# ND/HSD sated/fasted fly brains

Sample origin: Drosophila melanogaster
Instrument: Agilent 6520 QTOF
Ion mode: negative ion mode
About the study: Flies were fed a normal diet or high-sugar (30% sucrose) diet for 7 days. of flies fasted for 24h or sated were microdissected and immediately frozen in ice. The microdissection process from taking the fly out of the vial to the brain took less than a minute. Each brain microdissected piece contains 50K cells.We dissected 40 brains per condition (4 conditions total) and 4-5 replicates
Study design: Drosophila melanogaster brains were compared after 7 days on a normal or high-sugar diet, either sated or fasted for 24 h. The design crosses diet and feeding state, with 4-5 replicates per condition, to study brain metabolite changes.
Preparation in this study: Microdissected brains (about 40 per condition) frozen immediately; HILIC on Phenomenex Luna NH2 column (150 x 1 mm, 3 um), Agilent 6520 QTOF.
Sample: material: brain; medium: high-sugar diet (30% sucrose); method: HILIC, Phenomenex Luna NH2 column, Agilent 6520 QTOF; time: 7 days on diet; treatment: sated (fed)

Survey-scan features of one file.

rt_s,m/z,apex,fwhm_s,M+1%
1200,310.894,8.7e2,14,-
1200,433.821,8.1e2,12,-
1201,452.822,1.9e3,18,-
1201,298.874,1.0e3,32,-
1202,436.811,2.3e3,12,-
1202,512.791,2.3e3,20,-
1202,400.851,7.1e2,11,-
1203,572.762,1.7e3,15,-
1203,396.855,1.7e3,12,-
1203,373.858,1.6e3,16,-
1203,478.824,1.5e3,22,-
1203,332.889,1.5e3,15,-
1203,291.029,1.4e3,8,-
1203,691.974,9.8e2,37,-
1203,417.863,8.2e2,12,-
1203,409.878,7.1e2,13,-
1204,418.851,1.3e3,6,-
1204,260.915,1.3e3,14,-
1204,590.766,7.5e2,22,-
1204,538.792,7.3e2,13,-
1205,474.833,9.9e2,10,-
1205,530.800,7.8e2,12,-
1205,616.768,7.6e2,11,-
1206,468.844,1.9e3,18,-
1206,492.793,9.1e2,33,-
1206,399.852,8.7e2,15,-
1206,410.869,8.0e2,6,-
1206,348.907,7.9e2,10,-
1206,134.930,7.6e2,9,-
1206,453.823,7.0e2,14,-
1207,450.836,2.7e3,32,-
1207,235.914,2.5e3,19,-
1207,432.823,2.5e3,20,-
1207,396.859,1.9e3,13,-
1207,486.855,1.9e3,14,31
1207,253.924,1.3e3,23,-
1207,340.879,1.2e3,23,-
1207,554.808,1.1e3,14,-
1207,536.794,1.1e3,21,-
1207,339.886,9.5e2,22,-
1207,458.828,8.5e2,14,-
1207,564.831,8.1e2,15,-
1208,313.890,2.6e3,19,-
1208,354.852,2.4e3,21,-
1208,337.893,1.7e3,13,-
1208,350.849,1.5e3,20,-
1208,295.880,1.4e3,16,-
1208,278.917,1.4e3,34,-
1208,397.861,9.5e2,13,-
1208,510.799,9.4e2,23,32
1208,475.832,9.0e2,20,-
1208,580.805,8.8e2,9,-
1208,290.880,8.7e2,23,-
1208,504.863,7.9e2,13,-
1208,456.819,7.5e2,9,-
1208,415.866,7.1e2,11,-
1209,310.900,1.3e3,20,-
1210,171.139,8.1e2,61,-
1211,230.910,7.0e2,17,-
1212,284.977,9.3e2,11,-
1214,112.938,9.8e2,9,-
1214,143.011,8.0e2,6,-
1215,202.973,2.2e3,8,-
1215,156.943,2.1e3,10,-
1215,248.974,7.1e2,7,-
1216,202.975,1.4e3,11,-
1217,272.088,9.5e2,30,-
1217,604.068,9.3e2,6,-
1218,354.043,1.1e3,13,-
1218,1002.925,9.2e2,33,-
1221,329.029,1.0e3,40,-
1221,259.918,7.5e2,23,-
1221,554.122,7.3e2,4,-
1221,304.060,7.2e2,20,-
1222,123.033,1.1e3,14,-
1222,122.968,8.7e2,110,-
1223,257.921,1.2e3,9,-
1223,134.970,9.1e2,22,-
1223,235.911,8.1e2,7,-
1223,416.957,7.3e2,9,-
1223,414.870,7.1e2,8,-
1224,192.906,2.5e3,7,-
1224,428.837,1.8e3,11,38
1224,196.912,1.7e3,6,-
1224,671.079,1.3e3,9,-
1224,655.109,8.7e2,9,-
1225,176.895,2.3e3,11,-
1225,195.906,2.3e3,6,-
1225,176.933,1.7e3,26,-
1225,398.858,1.3e3,8,-
1226,306.073,2.4e3,9,-
1226,248.972,1.5e3,5,-
1226,176.980,1.1e3,41,-
1226,351.856,1.1e3,8,-
1226,137.023,8.9e2,7,-
1226,176.041,7.7e2,14,-
1227,181.013,1.2e3,10,-
1227,296.879,8.3e2,21,-
1228,351.860,1.1e3,8,-
1228,408.877,9.7e2,42,-
1228,283.263,7.1e2,37,-
1229,248.974,1.9e3,16,-
1229,330.901,1.9e3,68,20
1229,254.913,1.2e3,7,-
1229,392.859,7.6e2,26,-
1229,321.057,7.1e2,9,-
1230,186.996,1.3e3,10,-
1230,254.908,1.2e3,21,-
1230,235.917,1.0e3,22,-
1230,416.962,9.0e2,12,-
1230,329.034,8.8e2,14,-
1230,450.836,7.2e2,16,-
1231,157.124,1.7e3,103,-
1233,260.917,8.9e2,19,-
1233,494.943,7.6e2,6,-
1234,274.886,1.6e3,10,-
1234,236.913,7.8e2,16,-
1235,400.002,1.1e3,3,-
1235,313.896,7.9e2,23,-
1236,384.033,1.8e3,7,-
1236,174.048,8.9e2,5,-
1236,675.084,7.0e2,11,-
1237,440.028,1.6e3,11,-
1237,314.895,1.1e3,12,-
1237,186.991,1.1e3,11,-
1237,1002.918,9.7e2,24,-
1237,385.033,8.8e2,9,-
1237,739.032,7.9e2,11,-
1237,254.957,7.9e2,15,-
1238,370.021,2.3e3,11,-
1238,440.024,2.2e3,9,18
1238,534.809,1.7e3,18,-
1238,518.003,9.7e2,11,-
1238,270.930,7.1e2,23,-
1239,338.050,9.0e2,10,-
1239,401.993,8.5e2,11,-
1240,350.854,1.2e3,32,-
1240,256.894,8.8e2,9,-
1240,432.822,8.7e2,12,-
1240,416.957,7.0e2,11,-
1241,414.872,1.5e3,15,-
1241,123.035,9.4e2,63,-
1241,235.912,8.3e2,13,-
1242,152.931,9.5e2,52,-
1242,198.954,9.0e2,43,-
1242,358.881,8.0e2,19,-
1243,494.938,8.7e2,58,-
1243,175.955,8.2e2,10,-
1244,260.916,1.0e3,7,-
1244,214.921,9.8e2,10,-
1245,150.939,1.2e3,22,-
1245,173.109,8.0e2,23,-
1246,196.923,1.0e3,9,-
1246,314.891,1.0e3,19,-
1247,216.919,7.6e2,32,-
1249,956.974,1.2e3,80,-
1249,255.231,1.0e3,17,-
1251,270.882,2.0e3,38,-
1251,313.890,7.9e2,23,-
1251,254.954,7.5e2,7,-
1253,176.930,1.5e3,19,-
1253,275.094,9.4e2,5,-
1254,196.919,1.1e3,25,-
1254,248.970,1.1e3,13,-
1254,416.962,8.5e2,24,-
1254,490.800,7.7e2,43,-
1254,275.885,7.1e2,12,-
1255,274.882,1.9e3,27,-
1255,414.867,1.6e3,11,-
1255,176.045,1.0e3,29,-
1255,174.054,7.2e2,15,-
1256,275.090,1.4e3,11,-
1256,186.992,1.0e3,11,-
1257,150.937,1.2e3,29,-
1257,137.024,1.0e3,12,-
1258,432.822,8.4e2,7,-
1259,270.880,1.9e3,5,-
1261,380.905,9.9e2,42,-
1263,369.022,2.6e3,10,33
1263,384.997,1.6e3,9,-
1263,141.017,1.2e3,117,-
1263,254.958,8.9e2,26,-
1263,598.981,8.7e2,9,-
1263,208.069,8.5e2,33,-
1263,386.028,7.1e2,12,-
1264,401.991,1.3e3,7,-
1264,407.004,1.0e3,11,-
1264,562.961,8.6e2,10,-
1264,338.053,7.7e2,10,-
1265,580.971,2.2e3,11,36
1266,658.948,1.1e3,11,33
1266,347.208,7.8e2,13,-
1266,175.952,7.8e2,35,-
1267,441.869,8.8e2,35,-
1268,194.904,1.9e3,8,-
1268,984.004,7.1e2,14,-
1269,176.980,1.1e3,28,-
1269,152.932,1.1e3,19,-
1269,442.870,8.4e2,9,-
1270,314.892,1.1e3,19,-
